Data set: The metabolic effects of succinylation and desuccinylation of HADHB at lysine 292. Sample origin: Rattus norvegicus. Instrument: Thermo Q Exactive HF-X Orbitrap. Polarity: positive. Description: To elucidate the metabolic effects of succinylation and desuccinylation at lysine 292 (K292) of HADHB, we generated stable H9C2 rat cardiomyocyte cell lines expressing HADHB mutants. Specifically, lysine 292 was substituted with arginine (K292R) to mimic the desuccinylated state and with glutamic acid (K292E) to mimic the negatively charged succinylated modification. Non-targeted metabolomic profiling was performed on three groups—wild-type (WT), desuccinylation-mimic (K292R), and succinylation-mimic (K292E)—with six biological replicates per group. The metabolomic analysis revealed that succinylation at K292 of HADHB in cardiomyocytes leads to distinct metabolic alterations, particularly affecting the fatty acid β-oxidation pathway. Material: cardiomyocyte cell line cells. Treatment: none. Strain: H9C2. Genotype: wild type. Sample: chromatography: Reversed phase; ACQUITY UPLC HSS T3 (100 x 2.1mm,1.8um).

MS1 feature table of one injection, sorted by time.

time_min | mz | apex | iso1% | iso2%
5.62 | 273.092 | 9.4e5 | - | -
5.62 | 217.979 | 8.0e5 | - | -
5.62 | 213.982 | 8.0e5 | - | -
5.62 | 142.026 | 7.4e5 | - | -
5.63 | 94.046 | 8.8e6 | - | -
5.63 | 156.991 | 7.3e6 | - | -
5.63 | 112.520 | 3.0e6 | - | -
5.63 | 257.267 | 1.3e6 | - | -
5.63 | 236.957 | 1.2e6 | - | -
5.63 | 79.990 | 1.0e6 | - | -
5.64 | 786.445 | 3.7e6 | 47 | -
5.64 | 141.983 | 2.2e6 | - | -
5.64 | 296.257 | 1.9e6 | - | -
5.64 | 149.096 | 1.0e6 | - | -
5.64 | 718.583 | 9.0e5 | - | -
5.64 | 189.164 | 8.9e5 | - | -
5.64 | 155.974 | 8.2e5 | - | -
5.65 | 360.221 | 2.5e6 | - | -
5.65 | 132.035 | 2.5e6 | - | -
5.65 | 133.530 | 1.8e6 | - | -
5.65 | 198.017 | 1.5e6 | - | -
5.65 | 123.050 | 1.2e6 | - | -
5.65 | 106.066 | 1.1e6 | - | -
5.65 | 130.533 | 8.7e5 | - | -
5.65 | 503.299 | 8.7e5 | - | -
5.65 | 81.053 | 8.0e5 | - | -
5.66 | 340.282 | 8.0e6 | 23 | -
5.66 | 256.264 | 7.0e6 | - | -
5.66 | 217.144 | 3.9e6 | - | -
5.66 | 79.576 | 3.3e6 | - | -
5.66 | 114.017 | 2.0e6 | - | -
5.66 | 84.058 | 1.8e6 | - | -
5.66 | 269.107 | 1.5e6 | - | -
5.66 | 123.041 | 1.4e6 | - | -
5.66 | 121.023 | 1.3e6 | - | -
5.66 | 400.765 | 1.2e6 | - | -
5.66 | 525.304 | 1.2e6 | - | -
5.66 | 79.824 | 1.2e6 | - | -
5.66 | 136.112 | 1.1e6 | - | -
5.66 | 151.062 | 1.1e6 | - | -
